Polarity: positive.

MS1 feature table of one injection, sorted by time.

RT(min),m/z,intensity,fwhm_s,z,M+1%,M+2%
12.80,100.012,1.5e1,10,-,-,-
12.81,186.972,3.6e1,8,-,-,-
12.82,143.963,4.3e1,35,-,-,-
12.82,363.319,2.7e1,4,-,-,-
12.82,115.969,2.6e1,18,-,-,-
12.82,142.993,1.3e1,8,-,-,-
12.83,139.993,4.9e1,6,-,-,-
12.83,140.998,3.2e1,13,-,-,-
12.84,241.893,2.6e1,4,-,-,-
12.85,138.979,9.4e0,2,-,-,-
12.87,158.963,5.2e1,19,-,-,-
12.87,113.967,3.4e1,24,-,-,-
12.87,363.314,2.9e1,5,-,-,-
12.87,407.342,2.0e1,3,-,-,-
12.89,143.965,3.3e1,3,-,-,-
12.89,546.349,1.8e1,4,-,-,-
12.89,137.966,1.3e1,5,-,-,-
12.90,243.893,2.0e1,3,-,-,-
12.90,491.291,1.8e1,5,-,-,-
12.90,128.950,1.1e1,3,-,-,-
12.90,812.477,2.1e1,6,-,-,-
12.90,100.014,1.4e1,5,-,-,-
12.91,338.289,3.7e1,5,-,-,-
12.91,223.994,1.8e1,4,-,-,-
12.91,465.727,1.4e1,8,-,-,-
12.91,588.352,9.6e0,5,-,-,-
12.91,101.009,8.1e0,7,-,-,-
12.91,114.015,6.8e0,5,-,-,-
12.92,128.955,1.9e1,2,-,-,-
12.92,394.369,1.8e1,5,-,-,-
12.92,545.389,1.3e1,7,-,-,-
12.92,386.294,1.0e1,5,-,-,-
12.93,184.987,4.1e1,4,-,-,-
12.93,111.968,9.1e0,3,-,-,-
12.94,385.306,4.2e1,8,-,-,-
12.94,142.986,1.0e1,4,-,-,-
12.95,141.958,2.5e1,4,-,-,-
12.95,113.963,2.5e1,5,-,-,-
12.95,873.520,2.3e1,8,-,-,-
12.95,112.966,8.5e0,3,-,-,-
12.95,130.972,1.2e1,4,-,-,-
12.97,165.990,1.8e1,5,-,-,-
12.97,271.101,7.4e0,4,-,-,-
12.99,186.977,3.1e1,3,-,-,-
12.99,241.890,2.9e1,15,-,-,-
12.99,178.995,9.1e0,3,-,-,-
12.99,114.019,8.1e0,7,-,-,-
13.00,336.276,8.1e0,6,-,-,-
13.01,489.274,1.6e1,5,-,-,-
13.01,532.407,1.7e1,2,-,-,-
13.01,545.396,1.7e1,3,-,-,-
13.01,565.211,1.4e1,10,-,-,-
13.01,101.071,1.2e1,8,-,-,-
13.01,614.472,1.0e1,6,-,-,-
13.01,169.984,6.1e0,5,-,-,-
13.02,113.018,2.7e1,38,-,-,-
13.02,473.170,7.4e0,3,-,-,-
13.03,110.020,2.9e1,14,-,-,-
13.03,812.469,1.9e1,9,-,-,-
13.03,137.966,1.3e1,5,-,-,-
13.03,138.972,1.1e1,3,-,-,-
13.03,100.959,8.1e0,5,-,-,-
13.04,549.419,2.9e1,8,-,-,-
13.04,165.987,1.6e1,4,-,-,-
13.04,117.962,1.3e1,6,-,-,-
13.05,491.173,3.8e1,4,1,21,-
13.05,418.247,1.7e1,7,-,-,-
13.05,341.270,1.6e1,5,-,-,-
13.05,145.961,1.6e1,7,-,-,-
13.05,590.435,1.2e1,5,-,-,-
13.06,435.256,4.3e1,22,-,-,-
13.06,158.966,3.1e1,10,-,-,-
13.06,711.469,2.7e1,8,-,-,-
13.06,457.245,2.5e1,9,-,-,-
13.06,353.265,9.0e0,4,-,-,-
13.06,243.885,2.0e1,4,-,-,-
13.07,468.403,1.0e1,8,-,-,-
13.07,258.904,7.1e0,5,-,-,-
13.08,570.457,1.7e1,11,-,-,-
13.08,101.506,1.4e1,3,-,-,-
13.08,659.377,1.0e1,6,-,-,-
13.10,532.409,2.4e1,3,-,-,-
13.10,526.439,1.5e1,4,-,-,-
13.10,436.260,8.3e0,5,-,-,-
13.11,339.280,1.5e1,7,-,-,-
13.11,492.176,1.4e1,3,-,-,-
13.11,158.006,9.1e0,6,-,-,-
13.12,531.393,4.7e1,7,-,-,-
13.12,465.717,1.0e1,3,-,-,-
13.12,183.973,7.1e0,4,-,-,-
13.12,693.494,6.1e0,4,-,-,-
13.12,813.488,1.0e1,7,-,-,-
13.14,142.991,1.2e1,5,-,-,-
13.14,101.013,1.0e1,8,-,-,-
13.15,128.951,6.3e0,7,-,-,-
13.17,154.968,1.4e1,5,-,-,-
13.17,263.240,3.2e1,5,-,-,-
13.19,491.170,3.1e1,16,-,-,-
13.19,110.019,2.8e1,10,-,-,-
13.19,101.510,1.1e1,8,-,-,-
